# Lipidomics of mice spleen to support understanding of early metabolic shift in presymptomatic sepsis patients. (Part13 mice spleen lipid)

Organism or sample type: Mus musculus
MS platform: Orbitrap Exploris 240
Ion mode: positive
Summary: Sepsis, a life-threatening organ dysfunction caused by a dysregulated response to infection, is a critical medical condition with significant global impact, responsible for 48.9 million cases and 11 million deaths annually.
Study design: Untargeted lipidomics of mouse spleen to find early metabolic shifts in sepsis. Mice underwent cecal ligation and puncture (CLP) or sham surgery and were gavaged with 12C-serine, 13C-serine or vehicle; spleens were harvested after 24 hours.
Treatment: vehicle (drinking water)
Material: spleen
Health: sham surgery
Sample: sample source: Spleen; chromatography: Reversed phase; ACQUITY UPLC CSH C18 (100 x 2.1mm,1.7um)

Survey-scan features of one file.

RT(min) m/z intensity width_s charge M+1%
2.24 228.196 7.8e6 4 1 15
2.24 355.070 6.9e6 5 1 32
2.24 431.384 6.7e6 3 1 26
2.25 440.410 1.2e8 5 1 30
2.25 459.416 5.9e6 4 1 27
2.45 459.416 4.6e6 4 1 30
2.93 355.070 2.3e7 5 1 28
2.93 670.242 1.4e7 6 - -
2.93 389.112 1.2e7 5 1 34
2.93 224.062 1.1e7 6 - -
2.93 225.043 8.3e6 5 - -
2.93 241.074 5.3e6 5 - -
2.94 628.195 1.6e9 5 1 59
2.94 371.101 1.6e8 5 1 31
2.94 223.064 1.2e8 5 - -
2.94 611.168 7.3e7 5 1 54
2.94 445.120 4.7e7 5 1 38
2.94 593.158 4.0e7 5 1 55
2.94 202.078 3.9e7 3 1 12
2.94 649.124 1.7e7 5 1 65
2.94 633.150 1.1e7 5 1 63
2.94 225.060 1.1e7 5 - -
2.94 203.086 8.1e6 3 - -
2.94 672.240 7.2e6 6 1 40
2.94 299.062 5.7e6 5 - -
2.94 684.258 4.8e6 5 1 59
2.95 656.226 6.6e7 5 1 58
2.95 671.243 1.0e7 6 - -
3.04 747.592 6.0e6 3 1 42
3.16 381.298 4.1e7 3 1 23
3.16 742.637 1.5e7 6 1 47
3.16 747.592 1.1e7 6 1 45
3.16 801.576 9.4e6 4 1 47
3.16 557.443 7.7e6 3 2 67
3.16 739.606 7.6e6 3 1 38
3.20 614.143 1.0e7 5 1 56
3.24 445.120 9.6e7 3 1 41
3.24 522.204 8.1e7 3 1 45
3.24 429.089 4.7e6 4 1 36
3.24 550.235 4.6e6 3 1 48
3.27 554.176 1.5e7 3 1 49
3.28 468.441 7.2e7 5 1 32
3.28 519.139 1.1e7 3 1 44
3.33 371.316 3.6e7 3 1 24
3.33 393.298 1.0e7 3 1 23
3.33 259.190 5.7e6 3 1 15
3.33 444.405 5.2e6 3 1 30
3.44 371.101 1.9e7 4 1 33
3.44 478.178 1.7e7 4 1 41
3.46 723.588 9.1e6 4 1 49
3.46 362.298 8.0e6 4 2 52
3.47 630.172 1.5e7 3 1 58
3.47 538.145 5.7e6 4 1 43
3.47 658.204 4.9e6 3 1 60
3.58 368.425 8.4e6 5 1 30
3.59 538.144 6.6e7 4 1 49
3.59 521.118 5.2e7 4 1 50
3.59 566.176 4.5e6 4 1 56
3.64 723.588 5.5e6 4 1 48
3.70 532.391 5.7e7 4 1 36
3.70 459.302 1.9e7 4 1 30
3.70 476.329 1.9e7 4 1 30
3.70 504.360 1.3e7 3 1 34
3.70 518.376 7.3e6 4 1 33
3.72 540.426 2.9e7 3 1 31
3.74 726.141 4.9e6 5 1 50
3.75 730.245 5.2e7 5 1 71
3.75 445.120 3.7e7 5 1 47
3.75 667.176 3.6e7 5 1 60
3.75 758.276 2.4e7 5 - -
3.75 686.187 2.1e7 5 - -
3.75 759.277 1.9e7 5 1 71
3.75 223.064 1.6e7 4 - -
3.75 429.089 1.1e7 5 1 34
3.75 707.169 9.8e6 5 - -
3.75 709.168 6.3e6 5 1 45
3.75 463.131 5.4e6 5 - -
3.75 225.043 4.4e6 5 - -
3.76 702.214 2.2e9 5 1 67
3.76 202.078 4.2e7 5 1 14
3.76 371.101 2.9e7 5 1 26
3.76 685.187 2.7e7 5 - -
3.76 723.142 1.7e7 5 1 57
3.76 687.186 1.6e7 4 1 35
3.76 355.070 1.3e7 5 1 31
3.76 315.093 1.2e7 4 1 22
3.76 203.086 1.2e7 3 - -
3.76 297.082 8.4e6 5 - -
3.76 708.169 7.5e6 5 - -
3.76 299.062 7.4e6 4 - -
3.76 359.029 6.8e6 3 - -
3.76 716.229 4.7e6 5 1 42
3.77 744.262 1.7e7 5 1 63
3.79 593.158 1.7e7 5 1 50
3.79 734.242 4.9e6 6 1 49
3.80 628.194 8.9e6 7 1 58
3.85 572.423 5.4e6 7 1 44
3.94 338.342 3.3e7 4 1 24
3.94 675.676 2.8e7 4 1 50
3.96 688.162 8.7e6 5 1 61
4.10 470.420 9.3e6 4 1 33
4.12 667.177 1.5e7 4 1 60
4.17 596.223 2.1e8 4 1 56
4.17 519.139 3.0e7 4 1 47
4.17 624.254 6.6e6 4 1 53
4.18 503.887 4.8e6 5 2 65
4.37 762.180 4.0e7 7 1 71
4.41 790.212 6.1e6 7 1 76
4.46 552.197 5.0e7 5 1 52
4.46 371.101 9.2e6 5 1 30
4.52 801.552 9.6e6 4 1 54
4.52 822.482 6.2e6 5 1 57
4.56 751.619 4.7e6 5 1 54
4.57 612.163 1.3e8 4 1 57
4.57 595.137 7.1e6 4 1 49
4.61 554.442 5.3e6 5 1 36
4.73 552.197 1.2e7 4 1 49
4.76 797.161 1.6e7 6 1 75
4.76 820.281 1.2e7 6 1 48
4.76 299.062 8.3e6 5 1 24
4.77 776.232 2.0e9 6 1 73
4.77 832.295 3.5e7 5 1 79
4.77 741.195 3.1e7 5 1 67
4.77 819.283 1.4e7 6 - -
4.77 355.070 9.8e6 6 1 34
4.77 371.101 8.5e6 5 - -
4.77 445.120 7.3e6 6 - -
4.77 359.028 4.7e6 5 - -
4.77 429.089 4.7e6 5 - -
4.78 202.078 3.3e7 5 1 10
4.78 818.281 1.7e7 6 - -
4.78 744.194 1.3e7 3 1 42
4.78 781.187 7.8e6 6 1 73
4.78 777.160 6.6e6 6 - -
4.78 203.086 6.4e6 5 - -
4.79 804.264 7.7e7 5 1 77
4.82 726.530 2.3e7 4 1 47
4.82 670.468 2.1e7 5 1 47
4.87 552.197 5.6e6 5 1 45
4.93 762.180 6.6e7 5 1 73
5.02 568.457 2.0e7 5 1 36
5.27 686.182 6.4e6 5 1 61
5.28 790.212 1.4e7 6 1 75
5.31 762.180 5.9e7 5 1 70
5.31 804.227 5.0e6 5 1 73
5.31 783.110 4.5e6 5 1 71
5.39 854.569 5.2e6 6 1 53
5.44 670.242 2.6e8 5 1 62
5.44 593.158 7.8e6 5 1 58
5.44 698.274 7.7e6 5 1 64
5.44 912.197 5.3e6 5 1 90
5.56 762.180 1.1e7 6 1 72
5.57 790.212 5.7e6 5 1 74
5.69 912.197 5.8e6 7 1 85
5.72 830.569 9.1e6 10 1 51
5.75 780.554 9.0e6 7 1 49
5.76 686.182 8.1e7 6 1 66
5.76 742.245 7.5e6 6 1 69
5.78 730.538 5.6e6 8 1 49
5.79 836.199 6.0e6 6 1 77
5.84 912.197 1.2e7 7 1 81
5.84 968.260 4.5e6 7 1 87
5.89 626.215 7.5e7 6 1 59
5.98 762.180 1.0e7 7 1 72
5.99 756.554 1.1e7 13 1 45
6.01 593.158 5.2e6 5 1 55
6.09 685.187 4.5e6 5 - -
6.10 806.569 5.2e7 6 1 47
6.10 702.214 9.1e6 5 1 60
6.11 780.554 4.5e6 6 1 50
6.16 892.300 1.6e7 7 1 72
6.16 815.214 1.2e7 7 - -
6.16 817.213 9.7e6 6 1 35
6.16 872.182 9.6e6 6 - -
6.16 355.070 9.2e6 6 1 24
6.16 852.165 5.0e6 8 1 55
6.16 203.086 4.8e6 6 - -
6.17 850.251 1.5e9 7 1 80
6.17 878.283 4.5e7 8 1 84
6.17 202.078 2.6e7 6 1 11
6.17 299.062 5.2e6 6 - -
6.17 359.028 4.4e6 7 1 28
6.18 906.314 4.0e7 7 1 76
6.18 816.215 1.1e7 6 - -
6.19 871.180 9.8e6 8 - -
6.19 873.179 8.0e6 8 1 58
6.28 626.216 9.8e6 6 1 59
6.31 730.245 9.7e6 6 1 70
6.32 702.214 4.9e7 6 1 69
6.32 685.187 1.3e7 6 1 65
6.32 595.137 1.1e7 6 1 57
6.33 723.143 4.8e6 8 1 65
6.35 782.569 4.3e7 7 1 48
6.36 754.562 1.7e7 6 1 51
6.36 698.499 1.6e7 6 1 47
6.36 836.199 8.5e6 6 1 80
6.47 626.216 5.6e6 10 1 61
6.56 723.143 9.9e6 7 1 61
6.57 702.214 2.1e8 6 1 65
6.57 595.137 3.8e7 7 1 57
